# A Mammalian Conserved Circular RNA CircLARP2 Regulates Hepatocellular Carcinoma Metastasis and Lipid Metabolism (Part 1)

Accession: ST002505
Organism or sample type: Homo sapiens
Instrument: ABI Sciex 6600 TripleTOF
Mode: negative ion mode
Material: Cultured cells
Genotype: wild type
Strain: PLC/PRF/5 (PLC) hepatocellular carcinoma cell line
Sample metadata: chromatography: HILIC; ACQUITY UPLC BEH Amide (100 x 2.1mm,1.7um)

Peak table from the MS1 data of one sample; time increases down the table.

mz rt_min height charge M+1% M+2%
524.3012 2.13 1.0e5 - - -
371.2387 2.19 2.6e5 1 26 -
368.2819 2.19 1.8e5 - - -
459.2957 2.21 1.1e6 1 30 3
550.3534 2.21 1.0e6 1 35 -
554.3482 2.21 4.1e5 1 33 -
466.3324 2.21 3.1e5 1 28 -
690.4374 2.21 2.0e5 - - -
494.3274 2.21 1.5e5 1 30 -
511.3057 2.21 1.4e5 - - -
299.2026 2.21 1.4e5 - - -
526.3535 2.22 6.9e5 1 26 -
265.1488 2.22 5.7e5 1 14 -
409.2748 2.22 5.5e5 1 26 -
324.2556 2.22 5.0e5 1 21 -
314.2267 2.22 4.7e5 1 19 33
490.3321 2.22 3.8e5 1 27 -
415.2651 2.22 2.8e5 1 31 -
311.1697 2.22 1.8e5 1 27 -
373.2606 2.22 1.7e5 - - -
361.1341 2.22 1.5e5 - - -
691.4010 2.22 1.5e5 1 49 -
618.3414 2.22 1.5e5 - - -
293.1770 2.22 1.4e5 - - -
339.2014 2.22 1.4e5 - - -
352.9205 2.22 1.2e5 - - -
655.4240 2.24 6.3e5 1 48 11
572.2607 2.24 5.8e5 1 28 -
640.2488 2.24 3.5e5 1 31 -
423.2767 2.24 3.0e5 1 33 -
433.2738 2.24 2.8e5 1 32 -
702.2191 2.24 2.4e5 1 28 -
413.2479 2.24 2.4e5 1 36 40
325.1855 2.24 1.9e5 - - -
708.2362 2.24 1.6e5 1 35 -
701.4292 2.24 1.4e5 1 51 -
418.2973 2.24 1.3e5 1 28 -
363.2323 2.24 1.1e5 - - -
566.2431 2.26 5.0e5 1 24 -
634.2316 2.26 4.4e5 1 31 -
494.2439 2.26 2.2e5 1 28 30
770.2067 2.26 1.7e5 1 37 -
656.2148 2.26 1.4e5 - - -
520.2370 2.26 1.3e5 - - -
536.2095 2.26 1.3e5 1 38 -
435.2898 2.28 3.4e5 - - -
588.2257 2.28 1.5e5 - - -
552.3693 2.30 4.9e5 1 34 -
492.3481 2.30 1.8e5 1 34 -
580.3644 2.31 1.9e5 1 33 -
436.8793 2.31 1.1e5 - - -
537.3696 2.33 1.2e5 1 27 -
530.2885 2.35 3.9e5 1 29 -
312.2557 2.37 2.0e5 1 18 -
466.2960 2.37 1.8e5 1 29 -
598.2763 2.37 1.3e5 - - -
694.4332 2.42 3.2e5 1 43 10
349.2434 2.47 2.0e5 - - -
720.4487 2.47 1.2e5 1 46 -
358.2438 2.49 2.1e5 1 21 -
338.2717 2.49 1.2e5 1 21 -
344.2821 2.55 2.1e5 1 19 -
334.2534 2.55 1.4e5 1 22 25
538.3537 2.55 1.0e5 - - -
339.2663 2.60 1.3e5 1 22 -
307.2766 2.60 1.3e5 - - -
453.2424 2.62 7.0e5 1 24 -
351.2667 2.62 5.4e5 1 24 -
515.2126 2.62 2.0e5 1 27 -
521.2299 2.62 2.0e5 1 28 -
583.2008 2.62 1.5e5 1 32 -
589.2180 2.62 1.1e5 1 32 -
735.4444 2.65 4.9e5 1 52 13
328.2329 2.65 3.6e5 1 22 -
396.2210 2.65 2.2e5 1 32 -
443.2132 2.65 1.2e5 - - -
388.3084 2.67 1.6e5 - - -
803.4320 2.67 1.3e5 1 59 -
834.2985 2.69 1.3e5 - - -
698.3224 2.69 1.3e5 - - -
636.3518 2.71 5.4e5 1 28 6
558.3350 2.71 2.2e5 1 26 29
449.3138 2.71 1.4e5 1 31 -
447.3496 2.71 1.3e5 - - -
370.2976 2.72 6.0e5 1 20 -
360.2689 2.72 4.1e5 1 22 28
704.3397 2.72 2.9e5 1 36 -
225.8977 2.72 2.5e5 - - -
772.3275 2.72 1.6e5 - - -
766.3100 2.72 1.3e5 - - -
537.3196 2.72 1.2e5 1 32 -
563.3192 2.72 1.2e5 - - -
902.2856 2.72 1.0e5 - - -
411.2701 2.74 1.1e6 1 27 -
450.3008 2.74 4.1e5 1 32 -
479.2581 2.74 3.0e5 1 36 -
377.2835 2.74 2.0e5 - - -
592.2726 2.74 1.8e5 1 33 -
488.8960 2.74 1.4e5 - - -
669.3970 2.74 1.1e5 - - -
582.2434 2.74 1.1e5 - - -
541.2287 2.74 1.0e5 - - -
566.8385 2.74 1.0e5 - - -
423.2800 2.76 7.1e5 1 22 8
534.3583 2.76 2.3e5 1 29 -
463.2906 2.76 2.2e5 1 31 -
300.2555 2.76 1.7e5 - - -
327.2342 2.78 8.0e5 1 26 -
594.3798 2.78 8.0e5 1 36 7
395.2217 2.78 4.6e5 - - -
457.1928 2.78 3.0e5 1 32 -
356.2820 2.78 2.3e5 - - -
525.1799 2.78 1.6e5 - - -
290.2266 2.78 1.4e5 - - -
593.1677 2.78 1.4e5 - - -
354.2487 2.78 1.3e5 - - -
632.3753 2.78 1.2e5 1 42 -
661.1556 2.78 1.1e5 1 35 -
662.3677 2.79 1.5e5 - - -
329.0315 2.79 1.4e5 1 17 -
463.2101 2.79 1.3e5 - - -
464.1651 2.83 1.8e5 - - -
538.2700 2.83 1.3e5 - - -
365.2477 2.85 1.0e6 - - -
367.2446 2.87 3.0e5 - - -
548.2990 2.88 1.3e6 1 26 6
616.2872 2.88 4.6e5 1 32 -
610.2697 2.88 3.0e5 1 26 -
684.2750 2.88 2.9e5 1 35 -
425.1484 2.88 2.6e5 - - -
678.2578 2.88 2.5e5 1 26 -
351.0136 2.88 1.9e5 - - -
746.2453 2.88 1.8e5 1 33 -
752.2621 2.88 1.4e5 - - -
820.2495 2.88 1.3e5 - - -
561.1233 2.88 1.3e5 - - -
430.8627 2.88 1.3e5 - - -
632.2529 2.88 1.3e5 - - -
814.2321 2.88 1.1e5 - - -
580.2363 2.88 1.0e5 - - -
227.2020 2.90 1.1e6 1 16 -
265.1488 2.90 9.0e5 1 17 6
357.1609 2.90 5.2e5 - - -
295.1900 2.90 4.8e5 1 18 -
271.2288 2.90 3.5e5 1 21 -
293.1768 2.90 3.2e5 1 21 -
520.9118 2.90 2.8e5 - - -
482.8790 2.90 2.4e5 - - -
524.8502 2.90 2.3e5 - - -
231.9321 2.90 2.2e5 - - -
434.8731 2.90 2.1e5 - - -
283.2652 2.90 2.1e5 - - -
363.1778 2.90 1.9e5 - - -
424.9129 2.90 1.9e5 - - -
439.8897 2.90 1.9e5 - - -
493.1363 2.90 1.7e5 - - -
328.9049 2.90 1.5e5 - - -
375.1859 2.90 1.4e5 - - -
431.1651 2.90 1.4e5 - - -
583.2581 2.90 1.3e5 - - -
316.8979 2.90 1.3e5 - - -
363.2588 2.90 1.2e5 - - -
373.1329 2.90 1.2e5 - - -
487.1189 2.90 1.2e5 - - -
418.1310 2.90 1.2e5 - - -
492.9006 2.90 1.1e5 - - -
468.8985 2.90 1.1e5 - - -
316.2422 2.92 6.8e5 1 22 40
256.9559 2.92 6.1e5 - - -
576.8655 2.92 4.7e5 - - -
230.9563 2.92 4.4e5 - - -
582.8826 2.92 3.8e5 - - -
325.1855 2.92 3.6e5 - - -
311.1697 2.92 3.5e5 1 22 -
388.8753 2.92 2.9e5 - - -
462.8806 2.92 2.8e5 - - -
249.9787 2.92 2.7e5 - - -
248.9007 2.92 2.6e5 - - -
339.2012 2.92 2.6e5 1 30 -
285.9094 2.92 2.2e5 - - -
239.9035 2.92 2.1e5 - - -
371.9022 2.92 2.0e5 - - -
365.8854 2.92 1.9e5 - - -
303.9144 2.92 1.9e5 - - -
650.8706 2.92 1.9e5 - - -
712.8411 2.92 1.6e5 - - -
400.9103 2.92 1.6e5 - - -
588.8998 2.92 1.3e5 - - -
433.8730 2.92 1.3e5 - - -
544.8493 2.92 1.3e5 - - -
260.9170 2.92 1.2e5 - - -
226.9279 2.92 1.2e5 - - -
586.8211 2.92 1.0e5 - - -
446.9073 2.94 1.1e6 1 9 -
440.8902 2.94 9.5e5 - - -
506.3269 2.94 8.7e5 1 23 -
203.0603 2.94 8.0e5 1 6 -
288.9375 2.94 7.0e5 1 18 17
320.8875 2.94 6.8e5 1 8 16
394.8923 2.94 6.5e5 1 11 20
